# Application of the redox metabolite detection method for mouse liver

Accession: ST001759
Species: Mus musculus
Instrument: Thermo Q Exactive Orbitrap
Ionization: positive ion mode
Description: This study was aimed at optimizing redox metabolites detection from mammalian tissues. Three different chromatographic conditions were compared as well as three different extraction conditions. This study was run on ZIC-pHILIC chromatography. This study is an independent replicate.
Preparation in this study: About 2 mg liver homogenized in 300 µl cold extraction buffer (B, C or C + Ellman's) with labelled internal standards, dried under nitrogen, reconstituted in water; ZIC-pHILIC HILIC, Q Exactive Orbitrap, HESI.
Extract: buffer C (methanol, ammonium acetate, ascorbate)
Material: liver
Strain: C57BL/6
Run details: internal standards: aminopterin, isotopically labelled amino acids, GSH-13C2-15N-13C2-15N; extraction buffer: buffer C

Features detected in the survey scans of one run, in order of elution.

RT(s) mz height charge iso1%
1207 268.864 5.5e4 - -
1207 550.734 4.7e4 - -
1207 340.833 4.0e4 - -
1207 156.946 4.0e4 - -
1207 74.098 3.9e4 - -
1207 616.706 3.7e4 - -
1207 222.917 3.6e4 - -
1207 312.892 2.6e4 - -
1207 117.139 2.4e4 - -
1209 94.930 2.3e5 - -
1209 388.804 1.3e5 - -
1209 510.742 7.7e4 - -
1209 444.770 7.4e4 - -
1209 196.938 4.5e4 - -
1209 202.892 4.0e4 - -
1209 450.804 3.4e4 - -
1209 390.802 3.3e4 - -
1209 472.786 2.6e4 - -
1210 322.832 2.7e5 - -
1210 200.894 2.4e5 - -
1210 284.837 9.5e4 - -
1210 526.716 8.0e4 - -
1210 366.822 5.8e4 - -
1210 324.830 5.4e4 - -
1210 466.778 4.7e4 - -
1210 446.768 4.2e4 - -
1210 300.841 3.6e4 - -
1210 488.760 3.2e4 - -
1210 632.679 3.2e4 - -
1210 528.778 3.2e4 - -
1210 212.912 2.5e4 - -
1210 590.778 2.5e4 - -
1210 178.903 2.4e4 - -
1212 404.778 1.3e5 - -
1212 340.804 6.1e4 - -
1212 234.870 5.1e4 - -
1212 504.735 4.7e4 - -
1212 406.775 4.3e4 - -
1212 528.714 3.1e4 - -
1212 462.742 2.9e4 - -
1212 161.905 2.9e4 - -
1212 197.017 2.8e4 - -
1212 648.655 2.8e4 - -
1212 356.806 2.8e4 - -
1212 344.839 2.5e4 - -
1212 422.778 2.5e4 - -
1213 338.806 2.0e5 - -
1213 382.796 7.8e4 - -
1213 542.690 6.4e4 - -
1213 460.744 6.2e4 - -
1213 482.752 4.9e4 - -
1213 535.264 2.4e4 - -
1213 164.128 2.4e4 - -
1215 420.751 1.3e5 - -
1215 582.707 3.9e4 - -
1215 438.752 2.6e4 - -
1215 704.644 2.5e4 - -
1216 606.752 4.2e4 - -
1216 422.749 4.1e4 - -
1216 766.644 2.8e4 - -
1216 644.707 2.6e4 - -
1216 131.162 2.6e4 - -
1218 478.715 3.7e4 - -
1219 560.661 3.4e4 - -
1219 682.662 3.3e4 - -
1219 384.794 3.1e4 - -
1221 398.769 1.4e5 - -
1221 658.616 2.4e4 - -
1222 436.725 1.3e5 - -
1222 558.663 6.3e4 - -
1222 696.575 3.5e4 - -
1222 720.619 3.4e4 - -
1224 738.591 2.5e4 - -
1225 576.636 3.8e4 - -
1225 680.656 2.5e4 - -
1227 138.919 8.4e4 - -
1227 494.690 4.0e4 - -
1227 898.548 2.9e4 - -
1227 712.548 2.7e4 - -
1227 676.586 2.7e4 - -
1227 820.573 2.6e4 - -
1228 232.842 2.9e5 - -
1228 276.831 1.9e5 - -
1228 234.840 9.0e4 - -
1228 574.637 6.5e4 - -
1228 492.692 6.1e4 - -
1228 478.742 4.5e4 - -
1228 800.592 3.5e4 - -
1228 109.101 2.7e4 - -
1228 526.689 2.7e4 - -
1228 774.546 2.6e4 - -
1228 799.593 2.6e4 - -
1230 560.726 6.3e4 - -
1230 578.698 5.5e4 - -
1230 678.654 5.0e4 - -
1230 338.832 4.7e4 - -
1230 652.611 4.2e4 - -
1230 600.680 3.8e4 - -
1230 674.590 3.5e4 - -
1230 900.546 2.5e4 - -
